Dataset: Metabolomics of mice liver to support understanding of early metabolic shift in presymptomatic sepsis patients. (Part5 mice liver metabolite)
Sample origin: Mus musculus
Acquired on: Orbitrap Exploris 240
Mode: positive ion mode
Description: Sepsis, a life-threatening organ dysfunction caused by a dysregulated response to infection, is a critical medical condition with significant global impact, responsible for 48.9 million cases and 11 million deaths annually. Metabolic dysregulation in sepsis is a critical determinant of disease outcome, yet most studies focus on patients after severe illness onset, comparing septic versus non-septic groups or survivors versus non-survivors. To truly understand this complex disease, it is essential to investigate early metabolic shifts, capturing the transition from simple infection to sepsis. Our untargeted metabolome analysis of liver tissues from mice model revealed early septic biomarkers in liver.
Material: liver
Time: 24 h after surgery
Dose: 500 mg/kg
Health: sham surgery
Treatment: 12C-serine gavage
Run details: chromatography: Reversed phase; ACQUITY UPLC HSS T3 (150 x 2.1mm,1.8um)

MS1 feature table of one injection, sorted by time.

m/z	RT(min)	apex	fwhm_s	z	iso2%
551.312	5.29	1.7e5	3	-	-
283.176	5.29	1.5e5	3	-	-
346.197	5.30	3.5e5	3	-	-
867.438	5.30	2.7e5	3	2	-
120.081	5.30	2.0e5	3	-	-
333.192	5.30	2.0e5	3	-	-
132.102	5.31	5.2e5	3	-	-
392.203	5.31	4.0e5	3	3	-
488.283	5.31	3.7e5	3	1	-
229.663	5.31	3.6e5	3	-	-
533.236	5.31	3.2e5	3	-	-
387.272	5.31	2.0e5	3	-	-
544.345	5.31	1.6e5	3	-	-
557.968	5.31	1.5e5	3	-	-
587.800	5.31	1.4e5	3	2	-
320.175	5.32	7.2e5	3	-	-
245.150	5.32	4.3e5	3	-	-
402.246	5.32	3.3e5	3	1	-
239.137	5.32	2.9e5	3	-	-
193.131	5.33	1.1e6	3	2	-
192.138	5.33	8.7e5	5	1	-
385.256	5.33	5.6e5	3	1	-
302.196	5.33	4.9e5	3	-	-
277.164	5.33	3.1e5	3	-	-
480.282	5.33	2.7e5	3	-	-
430.277	5.33	2.5e5	3	-	-
385.008	5.33	2.0e5	3	-	-
262.165	5.33	1.9e5	3	-	-
468.253	5.33	1.5e5	3	-	-
288.203	5.33	1.4e5	3	-	-
265.085	5.33	1.4e5	3	-	-
323.039	5.34	1.3e6	3	1	-
569.159	5.34	9.4e5	2	-	-
133.049	5.34	6.6e5	3	-	-
300.701	5.34	5.4e5	3	2	-
297.108	5.34	4.6e5	3	-	-
136.014	5.34	3.4e5	3	-	-
154.025	5.34	2.9e5	3	-	-
154.038	5.34	2.4e5	3	-	-
637.355	5.34	2.0e5	3	2	-
329.121	5.34	1.6e5	3	-	-
417.198	5.34	1.6e5	3	-	-
451.266	5.34	1.4e5	3	-	-
115.039	5.34	1.3e5	3	-	-
408.224	5.34	1.3e5	3	-	-
316.125	5.34	1.3e5	3	-	-
294.145	5.36	1.5e6	3	1	-
118.086	5.36	9.6e5	15	-	-
363.753	5.36	7.0e5	3	2	-
201.123	5.36	4.2e5	3	-	-
331.204	5.36	2.4e5	3	-	-
311.124	5.36	2.4e5	3	-	-
235.658	5.36	2.1e5	3	-	-
293.113	5.36	2.1e5	3	-	-
441.251	5.37	1.1e6	3	2	-
352.198	5.37	9.5e5	3	-	-
279.134	5.37	7.3e5	3	1	-
389.170	5.37	2.3e5	3	-	-
425.238	5.37	1.6e5	3	-	-
373.219	5.38	7.6e5	3	1	-
276.181	5.38	5.7e5	3	-	-
303.145	5.38	5.5e5	3	1	-
250.144	5.38	2.5e5	7	1	-
591.656	5.38	2.2e5	3	3	-
421.193	5.38	1.3e5	3	-	-
269.161	5.38	1.3e5	3	-	-
509.272	5.39	5.2e5	3	1	16
596.304	5.39	3.7e5	3	-	-
230.139	5.39	3.6e5	2	-	-
298.656	5.39	3.3e5	3	-	-
332.170	5.39	2.2e5	4	-	-
150.055	5.39	2.1e5	3	-	-
276.108	5.39	1.7e5	10	-	-
183.076	5.39	1.5e5	3	-	-
136.062	5.39	1.4e5	9	-	-
294.181	5.40	1.1e6	3	1	-
359.265	5.40	2.4e5	3	-	-
380.149	5.40	1.3e5	3	-	-
485.359	5.41	9.5e5	3	1	-
411.745	5.41	6.8e5	3	2	-
76.039	5.43	1.1e6	3	-	-
146.081	5.43	7.7e5	3	-	-
144.065	5.43	3.2e5	3	-	-
278.117	5.43	2.6e5	3	-	-
407.229	5.43	1.5e5	5	1	-
168.063	5.43	1.3e5	3	-	-
494.746	5.44	8.5e5	5	2	-
235.111	5.44	6.0e5	3	-	-
282.142	5.44	1.6e5	3	-	-
452.252	5.44	1.2e5	4	-	-
147.047	5.45	1.3e6	3	-	-
104.053	5.45	1.3e6	3	-	-
318.202	5.45	9.8e5	3	1	-
430.225	5.45	7.5e5	4	2	-
268.669	5.45	6.7e5	3	2	-
334.186	5.45	6.6e5	3	-	-
241.118	5.45	3.8e5	3	-	-
298.115	5.45	2.6e5	3	-	-
116.071	5.45	2.3e5	27	-	-
167.082	5.45	2.1e5	3	-	-
443.280	5.45	2.0e5	3	2	-
259.129	5.45	1.3e5	3	-	-
441.192	5.45	1.3e5	3	-	-
281.113	5.46	5.7e5	3	-	-
199.144	5.46	1.9e5	3	-	-
365.720	5.46	1.6e5	3	-	-
336.122	5.46	1.4e5	3	-	-
288.203	5.47	4.5e5	3	-	-
451.237	5.47	4.0e5	3	2	-
551.319	5.47	2.7e5	3	1	-
265.195	5.47	2.6e5	3	-	-
247.129	5.47	1.6e5	3	-	-
501.253	5.48	8.9e5	3	2	-
340.198	5.48	3.1e5	3	-	-
489.778	5.48	2.4e5	3	2	-
239.149	5.48	2.3e5	3	-	-
361.198	5.48	2.3e5	3	-	-
414.264	5.48	2.0e5	2	-	-
256.176	5.48	1.6e5	3	-	-
326.854	5.48	1.4e5	3	-	-
252.109	5.49	3.2e5	5	-	-
267.098	5.50	1.2e6	3	-	-
252.159	5.50	7.1e5	6	1	-
288.192	5.50	5.7e5	3	-	-
120.044	5.50	4.2e5	3	-	-
432.224	5.50	3.0e5	3	-	-
554.782	5.50	2.5e5	4	2	-
133.061	5.50	2.3e5	3	-	-
274.140	5.50	2.3e5	3	-	-
310.140	5.50	2.2e5	3	-	-
439.241	5.50	1.8e5	3	-	-
157.110	5.52	1.0e6	3	1	12
274.061	5.52	9.8e5	3	1	10
401.185	5.52	6.1e5	3	-	-
215.139	5.52	5.2e5	26	1	-
219.134	5.52	5.0e5	3	-	-
137.087	5.52	4.7e5	3	-	-
156.104	5.52	4.6e5	3	-	-
459.256	5.52	3.7e5	3	-	-
175.134	5.52	3.0e5	3	-	-
667.334	5.52	2.9e5	3	2	-
303.166	5.52	2.9e5	3	-	-
664.172	5.52	2.9e5	3	1	-
158.100	5.52	2.6e5	5	-	-
484.756	5.52	2.2e5	3	2	-
542.845	5.52	1.9e5	3	-	-
109.092	5.52	1.9e5	3	-	-
138.093	5.52	1.8e5	3	-	-
325.148	5.52	1.6e5	3	-	-
543.799	5.52	1.6e5	3	-	-
394.127	5.52	1.6e5	3	-	-
274.213	5.53	1.3e6	3	1	-
502.262	5.53	5.5e5	3	-	-
104.053	5.53	5.1e5	2	-	-
529.832	5.53	3.8e5	3	2	-
126.118	5.53	3.7e5	3	-	-
231.134	5.53	3.2e5	3	-	-
265.079	5.53	2.8e5	3	-	-
544.613	5.53	1.3e5	4	3	-
195.112	5.53	1.3e5	3	-	-
360.214	5.54	8.0e5	3	2	-
276.155	5.54	7.8e5	3	-	-
298.138	5.54	4.2e5	3	-	-
187.108	5.54	3.8e5	3	-	-
544.769	5.54	2.4e5	3	-	-
100.076	5.54	2.0e5	20	-	-
297.145	5.54	1.4e5	3	-	-
243.077	5.54	1.3e5	3	-	-
307.708	5.55	7.8e5	3	2	-
251.106	5.55	6.5e5	3	-	-
395.229	5.55	2.6e5	3	-	-
710.850	5.55	2.6e5	3	2	-
171.113	5.55	2.5e5	3	-	-
130.086	5.55	2.4e5	3	-	-
280.669	5.55	2.2e5	3	-	-
667.844	5.55	2.1e5	2	2	-
606.328	5.55	1.9e5	3	2	-
389.252	5.55	1.7e5	4	-	-
334.186	5.55	1.6e5	3	-	-
669.393	5.55	1.4e5	3	2	-
446.598	5.55	1.3e5	3	3	-
373.281	5.56	9.5e5	3	1	-
233.150	5.56	9.2e5	3	-	-
421.256	5.56	2.4e5	3	-	-
209.102	5.56	2.3e5	5	-	-
246.145	5.56	2.2e5	3	-	-
352.214	5.56	2.0e5	3	-	-
331.234	5.56	1.9e5	3	-	-
317.182	5.56	1.7e5	5	-	-
157.097	5.56	1.4e5	3	-	-
407.209	5.56	1.4e5	3	-	-
134.081	5.56	1.4e5	3	-	-
188.068	5.57	1.3e6	3	-	-
369.175	5.57	1.2e6	3	1	-
149.060	5.57	9.2e5	3	1	-
266.011	5.57	6.7e5	3	1	-
131.049	5.57	5.6e5	3	-	-
485.308	5.57	5.0e5	3	1	-
385.085	5.57	3.6e5	3	-	-
103.054	5.57	3.1e5	3	-	-
